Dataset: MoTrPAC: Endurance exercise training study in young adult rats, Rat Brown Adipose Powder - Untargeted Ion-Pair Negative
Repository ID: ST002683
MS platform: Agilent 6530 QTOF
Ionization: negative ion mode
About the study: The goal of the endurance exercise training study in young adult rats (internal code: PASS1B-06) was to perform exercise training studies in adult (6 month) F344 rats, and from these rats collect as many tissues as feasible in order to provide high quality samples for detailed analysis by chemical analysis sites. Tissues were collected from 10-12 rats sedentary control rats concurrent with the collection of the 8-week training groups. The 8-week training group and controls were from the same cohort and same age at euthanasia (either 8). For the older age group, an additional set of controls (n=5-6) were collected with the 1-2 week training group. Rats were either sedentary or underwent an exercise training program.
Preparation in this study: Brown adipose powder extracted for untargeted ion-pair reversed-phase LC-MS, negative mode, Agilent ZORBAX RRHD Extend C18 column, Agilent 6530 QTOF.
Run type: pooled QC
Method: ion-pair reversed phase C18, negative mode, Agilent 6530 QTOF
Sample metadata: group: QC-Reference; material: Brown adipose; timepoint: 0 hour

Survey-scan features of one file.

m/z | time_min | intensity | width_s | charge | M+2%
784.150 | 10.74 | 1.5e4 | 6 | 1 | 8
194.989 | 11.19 | 1.2e4 | 6 | - | -
115.921 | 11.21 | 9.6e3 | 15 | - | -
124.984 | 11.22 | 2.4e5 | 11 | - | -
132.924 | 11.22 | 1.7e4 | 15 | - | -
100.934 | 11.22 | 8.4e3 | 16 | - | -
130.944 | 11.26 | 4.0e4 | 23 | - | -
61.989 | 11.27 | 7.5e5 | 11 | - | -
326.193 | 11.27 | 3.5e5 | 11 | 1 | 3
1071.175 | 11.31 | 9.0e3 | 7 | 1 | 19
741.809 | 11.34 | 9.3e3 | 21 | - | -
826.786 | 11.34 | 8.3e3 | 21 | 1 | 10
316.921 | 11.37 | 1.4e4 | 20 | - | -
59.014 | 11.37 | 1.2e4 | 8 | - | -
766.107 | 11.39 | 1.5e4 | 6 | 1 | 10
372.214 | 11.54 | 1.7e4 | 6 | 1 | 5
366.265 | 11.56 | 9.1e3 | 7 | 1 | -
212.979 | 11.69 | 1.4e4 | 6 | - | -
402.297 | 11.77 | 2.6e4 | 8 | 1 | 5
399.323 | 11.77 | 2.0e4 | 8 | 1 | -
339.301 | 11.77 | 9.8e3 | 7 | 1 | -
217.003 | 12.00 | 1.4e4 | 11 | - | -
219.977 | 12.00 | 1.1e4 | 9 | - | -
381.009 | 12.00 | 8.1e3 | 8 | - | -
299.006 | 12.00 | 7.8e3 | 11 | 1 | -
222.952 | 12.02 | 7.5e3 | 10 | - | -
225.927 | 12.04 | 2.3e4 | 22 | - | -
982.992 | 12.45 | 7.8e5 | 3 | 1 | 4
980.017 | 12.45 | 3.4e5 | 3 | 1 | 4
414.260 | 12.47 | 1.1e4 | 6 | 1 | -
512.269 | 12.65 | 8.6e3 | 6 | 1 | -
143.107 | 13.10 | 7.9e3 | 5 | - | -
251.096 | 13.12 | 8.6e3 | 5 | - | -
356.171 | 13.19 | 2.6e4 | 5 | 1 | -
293.176 | 13.19 | 2.0e4 | 5 | 1 | -
473.218 | 13.47 | 3.3e4 | 5 | 1 | -
514.284 | 13.47 | 2.2e4 | 5 | 1 | -
558.328 | 13.47 | 2.1e4 | 5 | 1 | -
316.921 | 13.50 | 1.1e4 | 35 | - | -
447.134 | 13.58 | 8.2e3 | 5 | - | -
996.741 | 13.60 | 1.1e4 | 48 | - | -
448.173 | 13.63 | 1.2e4 | 5 | - | -
911.764 | 13.67 | 1.2e4 | 53 | - | -
277.181 | 13.68 | 6.3e4 | 5 | 1 | -
362.158 | 13.68 | 8.8e3 | 5 | - | -
1081.718 | 13.70 | 9.4e3 | 45 | - | -
656.831 | 13.72 | 1.5e4 | 75 | - | -
486.876 | 13.73 | 1.5e4 | 77 | - | -
571.853 | 13.75 | 1.6e4 | 66 | - | -
537.343 | 13.75 | 8.7e3 | 5 | 1 | -
838.543 | 13.77 | 9.1e3 | 6 | 1 | -
542.334 | 13.78 | 9.0e5 | 5 | 1 | 7
539.359 | 13.78 | 4.9e5 | 5 | 1 | 7
146.966 | 13.78 | 2.9e4 | 69 | - | -
1019.703 | 13.78 | 1.2e4 | 4 | 1 | -
401.898 | 13.80 | 1.4e4 | 72 | - | -
525.270 | 13.82 | 8.4e3 | 5 | 1 | -
287.121 | 13.87 | 1.0e4 | 5 | - | -
741.809 | 13.88 | 1.4e4 | 75 | - | -
59.014 | 13.90 | 2.1e4 | 10 | - | -
367.212 | 13.92 | 1.8e4 | 5 | 1 | -
996.740 | 13.93 | 1.1e4 | 10 | - | -
1081.717 | 13.93 | 9.2e3 | 10 | - | -
982.953 | 14.03 | 2.7e4 | 47 | 1 | -
470.239 | 14.10 | 2.1e4 | 22 | - | -
571.826 | 14.10 | 1.6e4 | 23 | - | -
130.940 | 14.10 | 1.2e4 | 68 | - | -
1166.640 | 14.13 | 9.8e3 | 21 | - | -
1081.667 | 14.20 | 1.2e4 | 21 | - | -
486.853 | 14.22 | 1.4e4 | 23 | - | -
996.693 | 14.22 | 1.2e4 | 21 | - | -
553.276 | 14.22 | 9.2e3 | 4 | 1 | -
741.773 | 14.23 | 1.6e4 | 22 | - | -
401.879 | 14.23 | 1.3e4 | 23 | - | -
316.906 | 14.23 | 8.5e3 | 24 | - | -
911.721 | 14.27 | 1.3e4 | 22 | 1 | -
471.241 | 14.27 | 7.6e3 | 22 | - | -
826.747 | 14.28 | 1.5e4 | 22 | 1 | -
979.980 | 14.28 | 1.4e4 | 47 | - | -
656.800 | 14.30 | 1.5e4 | 22 | 1 | 7
265.136 | 14.38 | 9.1e4 | 5 | 1 | 5
529.330 | 14.38 | 1.6e4 | 5 | 1 | -
350.110 | 14.38 | 9.8e3 | 5 | - | -
976.940 | 14.43 | 9.6e3 | 11 | - | -
309.141 | 14.43 | 7.5e3 | 14 | 1 | -
297.141 | 14.45 | 4.6e5 | 9 | 1 | 5
561.335 | 14.45 | 5.8e4 | 9 | 1 | 10
382.115 | 14.45 | 4.7e4 | 9 | 1 | 9
467.089 | 14.45 | 2.8e4 | 9 | 1 | 10
552.064 | 14.45 | 2.7e4 | 9 | 1 | 8
722.011 | 14.45 | 1.8e4 | 10 | 1 | 15
806.986 | 14.45 | 1.4e4 | 12 | 1 | 16
787.219 | 14.45 | 1.1e4 | 7 | 1 | 18
891.963 | 14.45 | 1.1e4 | 11 | - | -
595.290 | 14.45 | 9.8e3 | 7 | 1 | 18
702.244 | 14.45 | 9.5e3 | 7 | 1 | 21
872.193 | 14.45 | 9.4e3 | 7 | 1 | 17
503.361 | 14.45 | 8.5e3 | 5 | 1 | -
957.167 | 14.45 | 7.7e3 | 8 | 1 | 23
637.037 | 14.47 | 2.3e4 | 10 | 1 | -
